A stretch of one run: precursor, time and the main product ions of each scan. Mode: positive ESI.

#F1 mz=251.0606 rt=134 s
83.9962;20.8 / 103.0102;5.2 / 105.0263;100.0 / 106.0301;5.8 / 122.0565;5.8 / 130.0104;4.0 / 234.0892;17.5

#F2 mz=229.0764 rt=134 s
70.0130;9.1 / 83.9957;8.0 / 125.0314;100.0 / 126.0345;4.7 / 153.0679;26.3 / 181.0672;49.1 / 182.0716;4.4

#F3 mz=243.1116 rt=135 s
83.9961;100.0 / 86.0484;78.9 / 98.9307;16.4 / 116.9455;9.0 / 125.0323;16.7 / 129.0280;11.0 / 130.0262;5.9 / 132.0649;11.0 / 134.9588;5.0 / 153.0677;4.6 / 181.0666;49.6 / 197.1005;20.0

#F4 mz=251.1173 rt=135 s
70.0135;4.2 / 83.9958;19.6 / 105.0260;100.0 / 106.0300;7.4 / 122.0566;6.0 / 124.0125;4.5 / 234.0885;12.7

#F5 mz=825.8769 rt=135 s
167.0016;11.4 / 179.0036;4.4 / 186.0461;6.5 / 197.0165;11.4 / 204.0597;14.6 / 214.0451;5.2 / 215.0307;5.5 / 256.0604;10.0 / 274.0729;100.0 / 275.0757;13.9 / 292.0850;35.9 / 293.0882;4.5 / 453.7416;4.2 / 703.4125;35.9 / 704.4160;14.0

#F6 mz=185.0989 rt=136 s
71.9921;4.2 / 84.9918;6.9 / 86.0485;100.0 / 87.0515;6.5 / 95.0418;4.8 / 97.0186;5.0 / 112.0706;32.2 / 112.9929;36.7 / 113.0742;6.1 / 114.0495;18.3 / 118.9768;4.4 / 120.9663;10.6 / 128.0193;20.0 / 136.0381;5.3 / 138.9799;4.8 / 140.0710;18.4 / 140.9759;6.3 / 162.9853;5.3 / 180.9985;7.5 / 183.0664;4.4 / 185.0999;12.8

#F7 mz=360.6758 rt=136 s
70.0128;15.0 / 83.9959;11.4 / 84.0324;20.0 / 86.0485;9.6 / 110.0287;100.0 / 111.0316;6.5 / 116.0292;58.2 / 129.0637;72.8 / 130.0658;5.2 / 139.0131;4.3 / 156.0422;15.9 / 166.0287;11.9 / 176.0875;17.2 / 181.0309;11.5 / 207.1223;6.2 / 209.0666;5.3 / 221.1148;4.7 / 223.1298;11.2 / 226.0939;18.2 / 234.1010;7.5 / 235.0957;13.0 / 244.1071;7.1 / 251.1279;14.7 / 253.1089;9.3 / 289.1405;14.6 / 337.1390;10.4 / 355.1479;6.7 / 360.6750;8.6

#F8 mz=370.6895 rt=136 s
70.0130;37.4 / 83.9958;4.3 / 86.0484;33.6 / 102.0113;6.2 / 112.0452;6.8 / 116.0296;10.6 / 130.0113;4.8 / 156.0434;4.2 / 158.0592;12.1 / 175.0877;78.2 / 176.0898;6.3 / 181.0669;12.7 / 185.0986;22.7 / 199.0802;100.0 / 200.0839;7.5 / 201.0842;7.6 / 209.0659;9.0 / 226.0947;5.9 / 227.0782;49.2 / 228.0822;6.7 / 244.1080;7.3 / 269.1046;15.8 / 287.1173;12.9 / 304.1459;15.4 / 314.1425;36.1 / 366.1662;5.1

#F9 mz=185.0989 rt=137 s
69.0177;9.1 / 71.9931;5.0 / 84.0324;9.0 / 86.0482;100.0 / 87.0519;6.9 / 100.9648;8.1 / 112.0700;33.0 / 112.9927;23.5 / 114.0501;19.2 / 118.9805;4.8 / 128.0185;20.7 / 130.0280;5.0 / 137.0030;4.1 / 138.9819;10.3 / 140.0712;14.5 / 144.9715;4.8 / 162.9851;6.6 / 169.0234;6.2

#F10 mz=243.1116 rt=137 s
70.0129;9.5 / 83.9961;100.0 / 84.0329;5.3 / 84.9979;4.3 / 86.0482;76.5 / 98.9300;34.0 / 110.0280;7.5 / 113.0657;6.1 / 116.9439;11.8 / 125.0317;33.2 / 129.0277;10.8 / 130.0497;4.1 / 132.0642;12.2 / 134.9594;10.6 / 136.0241;5.6 / 144.0647;6.9 / 152.0742;7.5 / 153.0687;7.1 / 157.9780;4.6 / 169.1008;7.8 / 181.0671;79.2 / 182.0717;7.1 / 197.1009;27.4 / 198.1019;4.0

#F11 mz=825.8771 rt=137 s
120.9874;4.6 / 126.0162;5.1 / 167.0011;16.0 / 186.0469;7.1 / 197.0168;9.7 / 204.0599;16.1 / 215.0291;6.7 / 215.1139;13.7 / 232.0569;5.1 / 256.0609;8.4 / 274.0732;100.0 / 275.0750;13.3 / 292.0856;31.0 / 376.1754;7.2 / 455.2072;5.1 / 703.4125;34.1 / 704.4189;14.0

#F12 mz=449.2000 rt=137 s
70.0139;5.4 / 86.0487;9.5 / 104.0096;18.7 / 108.0009;5.5 / 116.0293;41.9 / 129.0634;9.3 / 130.0480;17.0 / 141.0287;7.7 / 143.0817;11.6 / 156.0325;9.7 / 157.0647;8.8 / 174.0450;44.3 / 175.0767;26.0 / 178.1040;5.9 / 185.0628;40.5 / 203.0764;19.5 / 221.1039;98.0 / 222.1056;14.9 / 233.1052;5.3 / 247.0896;7.6 / 249.1008;21.4 / 251.1169;33.8 / 269.1297;100.0 / 270.1323;10.7 / 287.1425;26.0 / 297.1262;15.5 / 316.1164;6.4 / 364.1771;8.9

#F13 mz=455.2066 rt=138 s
70.0130;16.3 / 83.9964;8.6 / 167.0500;8.5 / 169.1018;7.4 / 181.0666;4.4 / 195.0487;7.9 / 213.0620;6.3 / 215.1135;100.0 / 216.1166;14.0

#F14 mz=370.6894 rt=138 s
70.0133;35.8 / 84.0328;6.5 / 86.0482;44.1 / 102.0117;8.9 / 110.0276;12.9 / 112.0437;7.7 / 116.0287;11.7 / 129.0627;9.1 / 156.0425;5.1 / 158.0589;9.9 / 175.0879;74.1 / 176.0898;7.7 / 181.0678;13.5 / 197.1025;5.0 / 199.0800;100.0 / 200.0821;14.9 / 201.0859;7.5 / 209.0668;11.0 / 226.0961;5.8 / 227.0792;56.0 / 228.0843;7.5 / 244.1076;10.5 / 269.1018;11.1 / 287.1176;18.2 / 304.1462;10.0 / 305.1408;4.7 / 314.1435;32.0 / 341.1697;5.3

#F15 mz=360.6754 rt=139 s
70.0123;10.8 / 83.9956;14.3 / 84.0324;23.4 / 86.0483;11.1 / 98.0145;6.5 / 110.0286;100.0 / 111.0315;7.8 / 116.0291;65.6 / 129.0640;71.5 / 130.0668;6.0 / 156.0425;24.5 / 166.0285;13.0 / 176.0877;18.7 / 181.0310;11.3 / 181.0680;9.5 / 217.1090;9.1 / 223.1310;8.6 / 226.0959;15.0 / 227.1153;8.7 / 234.1025;6.2 / 235.0967;11.9 / 244.1105;7.2 / 245.1061;18.1 / 251.1274;14.7 / 253.1071;11.4 / 289.1426;12.5 / 355.1486;7.3 / 358.1772;16.8

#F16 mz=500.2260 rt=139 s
70.0128;7.9 / 86.0476;7.4 / 104.0085;23.2 / 110.0288;9.4 / 116.0296;36.5 / 129.0643;12.5 / 153.0321;11.9 / 185.0264;13.5 / 195.0480;25.2 / 212.0786;10.5 / 215.1150;7.3 / 230.0900;6.3 / 237.0752;19.1 / 240.0745;7.9 / 254.1036;18.5 / 258.0893;7.6 / 268.0728;35.4 / 269.0784;6.9 / 286.0845;12.8 / 292.1217;12.1 / 323.1604;6.7 / 339.1517;7.5 / 357.1574;24.4 / 385.1551;12.7 / 403.1664;17.4 / 435.1553;10.9 / 483.1954;6.8 / 500.2252;100.0

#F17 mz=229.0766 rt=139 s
70.0130;11.0 / 83.9960;7.3 / 86.0127;4.0 / 86.0485;4.6 / 125.0313;100.0 / 126.0346;5.8 / 153.0310;5.2 / 153.0682;36.8 / 153.1040;5.3 / 181.0672;76.0 / 182.0700;5.1

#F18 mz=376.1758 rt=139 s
70.0130;70.8 / 83.9950;8.8 / 84.0328;16.6 / 86.0489;9.1 / 102.0098;9.4 / 110.0277;21.8 / 116.0295;42.7 / 119.0093;8.8 / 120.0405;17.3 / 122.0330;5.6 / 129.0635;8.9 / 136.0379;93.6 / 137.0402;12.0 / 141.0650;6.0 / 156.0435;14.4 / 167.0511;7.5 / 173.0952;6.2 / 181.0666;10.6 / 188.0414;8.3 / 193.0721;5.8 / 217.1129;7.6 / 233.1049;100.0 / 234.1091;17.9 / 245.0710;7.0 / 245.1154;12.4 / 279.1164;24.0 / 315.0528;8.1 / 333.0594;6.5

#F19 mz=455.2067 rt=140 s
70.0128;20.7 / 83.9959;9.7 / 102.0106;4.9 / 110.0291;4.1 / 129.0638;8.6 / 167.0492;9.8 / 169.1018;8.4 / 181.0671;20.1 / 195.0482;8.7 / 213.0616;6.5 / 215.1136;100.0 / 216.1167;12.0 / 227.1147;4.9 / 229.0768;16.9

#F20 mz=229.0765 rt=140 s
70.0129;6.9 / 83.9960;5.6 / 125.0315;81.3 / 126.0345;4.6 / 153.0679;24.4 / 181.0670;100.0 / 182.0705;8.7

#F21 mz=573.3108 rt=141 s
116.0294;5.5 / 198.0845;6.1 / 213.0975;100.0 / 214.1008;11.2 / 216.0981;22.1 / 234.1100;10.1 / 279.1518;6.4 / 297.1639;13.0 / 307.1491;5.6 / 315.1757;6.8 / 325.1620;4.4

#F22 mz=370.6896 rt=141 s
70.0127;44.3 / 83.9954;13.4 / 84.0325;20.2 / 86.0488;53.5 / 102.0119;10.6 / 110.0298;22.4 / 112.0441;13.8 / 116.0291;27.5 / 129.0633;17.9 / 130.0597;10.6 / 156.0448;24.2 / 158.0598;13.4 / 175.0881;98.6 / 181.0679;34.9 / 185.0989;10.4 / 195.1205;14.5 / 199.0806;100.0 / 200.0856;10.9 / 209.0651;11.0 / 226.1310;53.7 / 227.0778;51.4 / 244.1093;14.8 / 254.1296;11.9 / 269.1033;19.0 / 287.1168;21.7 / 303.0533;32.2 / 304.1469;22.8 / 314.1439;37.0

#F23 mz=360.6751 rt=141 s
70.0125;18.0 / 83.9962;12.0 / 84.0330;23.0 / 86.0494;17.2 / 110.0289;100.0 / 116.0296;59.2 / 129.0633;85.4 / 146.0270;15.2 / 156.0426;18.2 / 163.0423;10.7 / 166.0282;19.3 / 176.0867;20.3 / 181.0308;14.0 / 181.0673;50.3 / 181.1016;15.8 / 195.1207;8.8 / 215.1141;9.2 / 221.1145;10.1 / 223.1292;8.5 / 226.0951;14.2 / 229.0764;10.5 / 235.0948;18.9 / 251.1274;14.7 / 253.1069;10.3 / 281.1154;11.3 / 289.1416;9.9 / 303.0533;17.2 / 337.1375;8.6

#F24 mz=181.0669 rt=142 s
70.0128;17.9 / 83.9956;7.3 / 98.0150;6.8 / 125.0313;92.1 / 126.0361;5.9 / 153.0672;18.3 / 181.0675;100.0

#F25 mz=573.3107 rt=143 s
116.0295;7.2 / 181.0679;4.3 / 198.0845;6.3 / 213.0975;100.0 / 214.1005;11.8 / 216.0977;24.0 / 231.0737;8.9 / 234.1102;12.3 / 249.1386;5.1 / 279.1523;6.0 / 297.1631;10.7 / 307.1483;5.9 / 315.1754;7.6 / 325.1617;6.0

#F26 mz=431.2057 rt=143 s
70.0123;11.9 / 83.9962;9.5 / 86.0484;100.0 / 87.0523;7.9 / 111.9970;20.1 / 116.0294;96.4 / 117.0324;8.7 / 129.0271;19.0 / 129.0635;7.5 / 130.0106;10.1 / 155.0840;18.2 / 156.0438;8.6 / 157.0273;25.8 / 169.1008;18.6 / 171.0810;9.6 / 173.0971;9.0 / 175.0402;54.0 / 181.0663;10.4 / 183.0838;6.0 / 185.0258;36.0 / 197.1006;36.6 / 198.1027;6.2 / 199.0816;8.3 / 203.0392;51.1 / 229.1306;24.4 / 270.1245;19.5 / 288.1363;7.0 / 298.1235;19.5

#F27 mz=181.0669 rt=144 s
70.0129;16.8 / 83.9958;7.3 / 98.0149;4.2 / 125.0314;97.6 / 153.0681;14.7 / 181.0672;100.0

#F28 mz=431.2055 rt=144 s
70.0135;8.4 / 83.9959;8.5 / 84.0326;4.9 / 86.0487;97.6 / 87.0525;6.9 / 111.9972;21.9 / 116.0294;100.0 / 129.0272;19.5 / 129.0648;5.4 / 130.0116;9.4 / 132.0639;5.8 / 155.0841;14.3 / 156.0417;8.3 / 157.0273;21.2 / 169.1023;10.7 / 173.0970;6.7 / 175.0403;44.8 / 181.0675;9.0 / 184.0433;5.1 / 185.0260;33.4 / 197.1009;32.2 / 203.0390;40.2 / 205.0552;10.0 / 229.1307;21.8 / 243.1104;5.5 / 270.1254;14.3 / 288.1380;5.8 / 298.1231;15.6

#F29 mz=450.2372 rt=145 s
86.0484;14.9 / 164.0749;22.5 / 175.0769;9.6 / 181.0672;9.3 / 194.0895;12.0 / 205.1067;11.4 / 207.0866;11.3 / 212.1025;19.8 / 221.1034;24.9 / 230.1152;100.0 / 231.1187;12.4 / 233.1047;12.0 / 248.1275;7.9 / 249.1018;11.9 / 251.1171;9.1 / 253.0971;80.9 / 254.1011;11.3 / 261.1024;28.7 / 269.1298;17.2 / 283.1110;24.4 / 298.1589;10.9 / 301.1227;12.6 / 366.1912;52.3 / 367.1942;10.4 / 378.1912;47.9 / 379.1943;9.0 / 396.2036;29.9 / 414.2160;9.3

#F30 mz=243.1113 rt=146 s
83.9959;100.0 / 86.0486;70.4 / 132.0638;25.4 / 197.1002;5.8

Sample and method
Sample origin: Photobacterium galatheae
Instrument: impact HD
Study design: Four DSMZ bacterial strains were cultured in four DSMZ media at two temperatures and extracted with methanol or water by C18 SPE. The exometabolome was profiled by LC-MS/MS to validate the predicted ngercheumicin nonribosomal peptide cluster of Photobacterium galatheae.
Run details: strain: DSM 100496; setting: growth temperature 30 C; extract: methanol; medium: DSMZ medium 535
Project: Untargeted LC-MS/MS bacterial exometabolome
